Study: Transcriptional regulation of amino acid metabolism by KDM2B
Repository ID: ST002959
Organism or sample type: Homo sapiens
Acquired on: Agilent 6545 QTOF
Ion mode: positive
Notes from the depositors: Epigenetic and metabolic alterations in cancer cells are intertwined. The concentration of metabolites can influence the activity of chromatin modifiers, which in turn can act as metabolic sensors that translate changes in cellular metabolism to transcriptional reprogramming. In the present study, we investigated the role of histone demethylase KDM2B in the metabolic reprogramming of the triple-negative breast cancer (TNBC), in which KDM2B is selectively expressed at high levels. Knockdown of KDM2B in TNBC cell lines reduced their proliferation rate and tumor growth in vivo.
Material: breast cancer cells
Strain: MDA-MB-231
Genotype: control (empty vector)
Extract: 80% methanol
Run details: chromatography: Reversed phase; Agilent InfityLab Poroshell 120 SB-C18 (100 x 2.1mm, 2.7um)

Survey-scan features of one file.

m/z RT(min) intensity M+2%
145.1221 7.20 2.4e5 -
138.0909 7.20 2.0e5 -
306.1902 7.21 5.9e5 -
380.1844 7.21 2.2e5 -
165.9877 7.21 1.9e5 -
240.0861 7.21 1.9e5 -
457.2650 7.23 4.4e5 -
244.0954 7.23 2.6e5 -
200.2002 7.23 2.1e5 -
177.9800 7.24 3.1e5 -
459.2540 7.24 2.6e5 -
254.1015 7.26 3.9e5 -
127.0387 7.26 2.6e5 -
644.0264 7.27 2.1e5 -
166.0859 7.27 1.7e5 -
243.1334 7.28 7.1e5 -
257.1135 7.28 4.7e5 -
483.2715 7.28 1.7e5 -
668.3415 7.29 1.9e5 -
587.2344 7.33 3.2e5 -
194.0070 7.35 3.7e5 -
165.9877 7.39 1.9e5 -
294.1906 7.40 6.5e5 -
402.2326 7.40 3.9e5 -
416.2840 7.41 2.4e5 -
371.2272 7.42 4.0e5 -
432.2592 7.42 1.9e5 -
279.1692 7.43 2.8e5 -
348.2012 7.46 4.8e5 -
314.7099 7.46 2.8e5 -
376.2322 7.48 6.5e5 -
377.1446 7.48 1.7e5 -
685.7110 7.49 4.4e5 -
294.9192 7.49 3.3e5 -
478.2701 7.49 2.4e5 -
256.0356 7.49 1.8e5 -
272.1486 7.50 3.0e5 -
316.1746 7.50 2.0e5 -
149.1168 7.54 4.9e5 -
300.1797 7.54 2.3e5 -
